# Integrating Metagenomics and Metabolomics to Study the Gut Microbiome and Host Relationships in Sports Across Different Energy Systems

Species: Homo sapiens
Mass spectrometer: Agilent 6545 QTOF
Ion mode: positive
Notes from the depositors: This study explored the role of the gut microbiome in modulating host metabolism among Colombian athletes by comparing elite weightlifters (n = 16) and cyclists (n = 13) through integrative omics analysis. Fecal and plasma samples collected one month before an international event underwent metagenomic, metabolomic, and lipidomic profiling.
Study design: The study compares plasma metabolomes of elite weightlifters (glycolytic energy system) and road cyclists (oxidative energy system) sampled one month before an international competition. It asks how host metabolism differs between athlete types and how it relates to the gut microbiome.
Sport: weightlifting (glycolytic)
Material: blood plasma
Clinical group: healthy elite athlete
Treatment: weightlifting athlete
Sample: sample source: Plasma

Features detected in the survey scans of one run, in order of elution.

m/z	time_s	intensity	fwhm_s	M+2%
568.339	702	4.7e3	6	-
1074.597	702	4.5e3	7	-
781.954	702	3.7e3	5	-
766.487	702	3.5e3	6	-
564.316	702	3.3e3	8	61
584.311	702	1.8e3	6	-
863.326	702	1.8e3	8	-
781.454	702	1.7e3	5	-
592.266	702	1.7e3	6	-
823.333	702	1.5e3	6	-
1066.648	702	1.4e3	4	-
601.263	702	1.1e3	8	-
480.310	703	7.4e3	4	-
585.230	703	5.3e3	5	-
508.339	703	4.3e3	5	-
601.246	703	2.4e3	8	-
533.786	703	2.1e3	8	-
664.247	703	2.0e3	4	-
805.318	703	2.0e3	5	-
688.328	703	1.7e3	7	-
830.495	703	1.5e3	8	-
588.235	703	1.3e3	4	-
586.307	703	1.2e3	7	-
634.292	704	4.7e3	5	-
606.297	704	3.3e3	5	-
618.247	704	3.2e3	6	-
341.270	704	3.0e3	3	-
653.216	704	2.9e3	4	-
663.246	704	2.8e3	10	-
643.186	704	2.5e3	5	-
616.286	704	1.7e3	7	-
785.645	704	1.4e3	8	-
645.184	705	1.5e3	6	-
748.543	705	1.3e3	10	-
140.068	705	1.2e3	10	-
760.639	707	2.2e3	10	-
704.516	707	2.1e3	8	-
560.312	708	5.7e3	4	-
528.309	708	5.4e3	4	-
621.273	708	4.1e3	4	-
660.489	708	2.8e3	9	-
611.246	708	2.2e3	3	54
644.263	708	2.1e3	4	-
564.324	708	2.0e3	5	-
286.311	708	1.9e3	5	-
504.345	708	1.8e3	5	-
184.111	708	1.7e3	6	-
660.307	708	1.6e3	5	-
605.279	708	1.3e3	6	-
118.107	708	1.1e3	87	-
240.269	709	4.4e3	7	-
616.464	709	2.8e3	8	-
572.438	710	3.3e3	10	-
316.286	710	3.0e3	4	-
70.942	710	1.4e3	7	-
333.147	712	6.2e3	4	-
484.385	712	3.2e3	5	-
528.412	712	2.7e3	10	-
335.280	712	2.2e3	8	-
592.337	712	1.4e3	4	-
581.309	713	4.3e3	6	-
379.306	713	1.4e3	7	-
440.360	714	2.9e3	5	-
158.154	714	1.4e3	11	-
396.333	714	1.4e3	6	-
121.028	714	1.2e3	17	-
133.086	714	1.2e3	17	-
93.955	715	1.4e3	10	-
71.940	716	2.8e3	25	-
122.054	716	1.2e3	16	-
540.367	717	4.7e3	5	-
219.175	717	2.5e3	5	-
309.279	717	2.4e3	5	-
98.951	717	1.2e3	5	-
87.925	717	1.1e3	48	-
112.099	717	1.1e3	16	-
339.290	719	6.8e3	4	-
510.357	719	5.8e3	5	-
502.291	719	2.8e3	4	-
227.201	719	1.6e3	18	-
207.175	719	1.4e3	18	-
165.055	719	1.4e3	30	-
308.295	719	1.3e3	4	-
447.348	720	1.8e3	12	-
298.367	720	1.4e3	7	-
460.280	721	1.2e3	4	-
568.337	721	1.2e3	4	-
572.371	722	4.8e3	4	-
547.160	722	2.2e3	7	-
581.277	722	1.8e3	6	-
485.365	722	1.4e3	8	-
634.307	722	1.2e3	9	-
485.265	723	4.9e3	6	-
549.316	723	4.5e3	4	-
550.315	723	4.0e3	4	-
644.263	723	3.9e3	9	30
867.358	723	3.9e3	5	-
125.000	723	3.4e3	6	-
809.489	723	3.3e3	3	-
1025.691	723	3.1e3	3	-
1088.672	723	3.0e3	4	-
541.328	723	2.9e3	4	-
624.282	723	2.8e3	5	-
889.337	723	2.7e3	5	-
605.276	723	2.6e3	7	-
1027.668	723	2.3e3	5	-
639.435	723	2.3e3	5	-
520.318	723	2.3e3	4	-
559.803	723	1.8e3	4	-
604.271	723	1.6e3	7	-
533.341	723	1.6e3	4	-
626.278	723	1.5e3	5	-
1056.622	723	1.5e3	4	-
592.324	723	1.4e3	7	-
556.406	723	1.3e3	14	-
809.352	723	1.3e3	7	-
240.100	723	1.3e3	5	-
552.321	723	1.3e3	5	-
564.325	724	7.0e3	7	32
578.276	724	4.5e3	5	35
611.245	724	4.2e3	8	42
576.275	724	3.5e3	5	-
606.308	724	3.0e3	5	-
258.110	724	2.8e3	4	-
617.278	724	2.7e3	5	-
590.332	724	2.4e3	6	-
632.313	724	2.1e3	8	-
831.335	724	2.0e3	6	-
796.526	724	2.0e3	10	-
770.603	724	1.9e3	44	-
614.251	724	1.9e3	9	-
714.345	724	1.5e3	4	-
612.325	724	1.3e3	5	-
1001.695	725	6.3e3	4	-
416.374	725	6.1e3	8	-
660.307	725	4.0e3	9	-
689.261	725	3.6e3	7	-
820.526	725	3.1e3	10	-
518.302	725	3.1e3	4	-
627.262	725	2.6e3	7	-
679.232	725	2.2e3	10	45
642.303	725	1.7e3	7	-
600.433	725	1.6e3	23	-
660.239	725	1.4e3	8	-
644.459	725	1.3e3	27	-
163.075	726	5.5e3	13	-
277.180	726	3.4e3	5	-
669.203	726	1.8e3	9	69
161.096	726	1.6e3	5	-
768.555	726	1.5e3	16	-
798.538	726	1.2e3	33	-
417.337	727	3.4e3	4	-
102.947	727	1.2e3	17	-
262.144	727	1.1e3	4	-
486.184	728	1.7e3	5	-
433.178	729	2.1e3	4	-
384.349	729	1.4e3	6	-
403.361	729	1.4e3	6	-
414.359	729	1.3e3	6	-
111.117	730	1.2e3	13	-
530.325	731	3.3e3	4	-
365.137	731	2.8e3	10	-
445.294	731	1.8e3	4	-
299.162	732	5.0e3	5	-
105.034	732	4.8e3	13	-
421.233	732	4.3e3	7	-
309.280	732	3.5e3	5	-
55.935	732	1.8e3	7	-
369.351	732	1.2e3	10	-
548.372	733	3.8e3	5	-
68.982	733	1.5e3	6	-
77.039	734	2.0e3	47	-
114.091	735	1.2e3	20	-
532.338	736	3.5e3	4	-
297.280	736	3.2e3	3	-
225.185	736	1.2e3	6	-
539.246	737	1.4e3	4	-
761.638	738	1.4e3	8	-
452.374	739	3.9e3	5	-
458.346	739	2.0e3	5	-
414.358	739	1.7e3	5	-
95.085	739	1.5e3	10	-
358.369	740	3.4e3	5	-
386.363	740	2.4e3	7	-
105.070	740	2.0e3	6	-
219.174	740	1.8e3	7	-
458.349	740	1.7e3	7	-
309.327	741	6.4e3	5	-
385.379	741	1.9e3	6	-
355.284	741	1.7e3	4	-
309.280	741	1.5e3	6	-
504.426	741	1.5e3	4	-
568.428	741	1.5e3	38	-
505.350	741	1.4e3	4	-
249.184	742	1.5e3	12	-
225.132	742	1.3e3	14	-
398.364	743	8.2e3	7	-
281.173	743	7.8e3	5	-
111.044	743	6.5e3	5	-
83.049	743	2.8e3	5	-
440.410	743	2.5e3	4	-
185.117	743	2.3e3	4	-
129.055	743	2.2e3	7	-
544.388	743	2.0e3	6	-
122.054	743	1.5e3	27	-
186.222	743	1.3e3	4	-
98.972	743	1.2e3	29	-
369.385	744	3.5e3	9	-
55.055	744	1.7e3	5	-
118.098	744	1.3e3	20	-
326.413	745	7.4e3	9	-
530.360	745	3.8e3	5	-
577.170	745	2.4e3	9	-
277.217	745	1.3e3	11	-
532.339	746	7.9e3	5	-
104.107	746	4.1e3	6	-
522.877	746	1.9e3	5	-
491.847	746	1.7e3	5	-
780.604	746	1.1e3	9	-
500.362	747	5.0e3	5	-
225.043	747	4.6e3	4	-
371.102	747	2.7e3	5	-
768.554	747	1.5e3	23	-
416.368	747	1.3e3	13	-
506.361	748	6.9e3	5	-
478.347	748	4.0e3	10	-
259.111	748	2.8e3	5	-
570.352	748	2.8e3	3	-
469.834	748	2.1e3	6	-
572.452	749	1.4e3	4	-
881.491	749	1.2e3	10	-
447.822	750	5.1e3	4	-
443.205	750	3.4e3	6	-
421.224	750	2.9e3	4	-
341.266	750	2.3e3	6	-
894.635	750	2.2e3	5	-
270.333	750	1.4e3	8	-
459.180	751	3.1e3	7	-
319.285	751	2.9e3	7	-
456.335	752	3.6e3	6	-
850.609	752	3.5e3	6	-
386.363	752	3.3e3	4	-
425.810	752	2.9e3	6	-
273.186	752	2.7e3	5	-
161.096	752	2.5e3	14	-
548.335	752	2.2e3	4	-
434.322	752	1.8e3	5	-
465.172	752	1.3e3	14	-
881.481	752	1.2e3	6	-
355.070	753	7.5e3	5	-
371.101	753	6.9e3	5	-
297.082	753	5.7e3	6	-
411.095	753	4.2e3	4	-
324.363	753	3.7e3	9	-
209.012	753	2.5e3	3	-
177.112	753	1.5e3	9	-
437.193	753	1.2e3	16	-
299.109	753	1.2e3	6	-
207.033	754	3.3e3	6	-
282.052	754	2.8e3	6	-
223.079	754	2.4e3	9	-
283.049	754	1.6e3	7	-
132.102	754	1.4e3	11	-
89.940	755	1.7e3	13	-
239.202	755	1.1e3	7	-
302.020	756	3.5e3	39	-
228.269	757	1.6e3	53	-
496.341	758	8.5e3	7	-
93.034	758	8.2e3	4	-
772.587	758	8.1e3	5	-
111.008	758	8.0e3	5	-
494.361	758	7.9e3	4	-
811.667	758	7.3e3	5	-
259.154	758	7.2e3	5	-
139.003	758	6.5e3	4	-
792.590	758	6.4e3	5	-
689.560	758	6.1e3	5	-
590.383	758	5.7e3	5	-
508.377	758	5.5e3	5	-
813.683	758	5.1e3	5	-
809.649	758	5.0e3	6	-
548.372	758	4.8e3	5	-
687.546	758	4.1e3	4	-
291.068	758	3.1e3	4	-
756.591	758	3.1e3	6	-
496.373	758	2.8e3	8	-
730.539	758	2.5e3	5	-
150.050	758	2.4e3	3	-
706.539	758	2.4e3	5	-
68.997	758	2.4e3	5	-
732.608	758	2.3e3	9	-
715.576	758	2.3e3	5	-
746.571	758	2.2e3	12	-
754.539	758	2.1e3	7	-
399.178	758	2.0e3	9	-
720.585	758	2.0e3	5	-
818.606	758	1.9e3	7	-
520.339	758	1.7e3	7	-
798.600	758	1.7e3	9	-
157.014	758	1.5e3	7	-
165.055	758	1.3e3	14	-
834.602	759	7.6e3	6	-
191.143	759	5.4e3	7	-
360.363	759	5.1e3	6	-
306.092	759	4.9e3	5	-
729.591	759	4.8e3	5	-
757.621	759	4.6e3	5	-
705.591	759	4.3e3	5	-
836.615	759	4.1e3	6	-
719.571	759	3.8e3	6	-
734.570	759	3.4e3	5	-
731.605	759	2.7e3	5	-
675.540	759	2.5e3	7	-
165.091	759	2.5e3	6	-
506.361	759	2.2e3	5	-
701.559	759	2.1e3	5	-
820.620	759	2.0e3	7	-
107.086	759	1.8e3	30	-
804.606	759	1.7e3	11	-
678.504	759	1.4e3	12	-
779.605	759	1.3e3	6	-
754.571	759	1.2e3	10	-
752.559	759	1.2e3	5	-
125.000	759	1.2e3	16	-
118.943	759	1.1e3	59	-
599.505	759	1.1e3	46	-
395.277	760	4.3e3	4	-
355.285	760	3.3e3	3	-
209.154	760	2.5e3	5	-
207.175	760	1.1e3	16	-
119.087	761	2.1e3	44	-
315.195	761	2.1e3	4	-
479.338	761	1.4e3	4	-
149.047	762	3.8e3	7	-
149.059	762	2.9e3	7	-
546.375	762	2.3e3	6	-
613.454	762	1.7e3	5	-
438.357	762	1.5e3	4	-
502.329	762	1.3e3	16	-
702.501	762	1.2e3	8	-
372.348	763	6.8e3	6	-
540.426	763	2.1e3	6	-
76.943	763	1.2e3	19	-
363.311	764	6.1e3	7	-
569.427	764	2.1e3	6	-
524.863	764	2.0e3	6	-
93.956	764	1.7e3	21	-
139.112	764	1.2e3	9	-
385.293	765	5.5e3	6	-
503.206	765	4.7e3	6	-
487.232	765	4.6e3	6	-
465.250	765	4.4e3	6	-
536.372	765	2.8e3	8	-
380.337	765	2.5e3	8	-
460.294	765	1.2e3	11	-
614.452	765	1.2e3	5	-
515.846	765	1.2e3	6	-
502.348	766	4.1e3	8	-
525.401	766	4.0e3	4	-
228.233	766	1.9e3	5	-
107.085	766	1.2e3	5	-
102.955	767	1.3e3	24	-
481.374	768	4.0e3	5	-
471.822	768	3.3e3	5	-
942.636	768	1.9e3	8	-
493.835	768	1.6e3	9	-
437.348	769	7.2e3	5	-
480.335	769	4.5e3	7	-
459.327	769	1.7e3	4	-
526.401	769	1.1e3	6	-
482.325	770	5.9e3	4	-
305.270	770	4.9e3	4	-
341.305	770	4.1e3	5	-
395.277	770	3.6e3	4	-
355.285	770	2.6e3	5	-
458.323	770	2.4e3	8	-
283.174	770	1.9e3	9	-
239.149	770	1.7e3	9	-
95.086	770	1.6e3	26	-
157.050	770	1.4e3	27	-
283.225	770	1.4e3	7	-
898.611	771	4.7e3	6	-
449.809	771	3.2e3	8	-
133.086	771	3.1e3	11	-
151.097	771	2.8e3	6	-
496.375	771	2.6e3	5	-
195.122	771	2.0e3	13	-
135.080	771	1.3e3	15	-
772.469	771	1.3e3	14	-
886.501	771	1.2e3	13	-
366.322	772	2.3e3	4	-
227.201	772	1.6e3	7	-
860.508	772	1.1e3	23	-
427.390	773	2.4e3	5	-
728.444	773	1.4e3	8	-
427.795	773	1.3e3	9	-
429.319	774	6.3e3	6	-
531.258	774	3.2e3	7	-
386.363	774	2.7e3	6	-
494.360	774	2.2e3	6	-
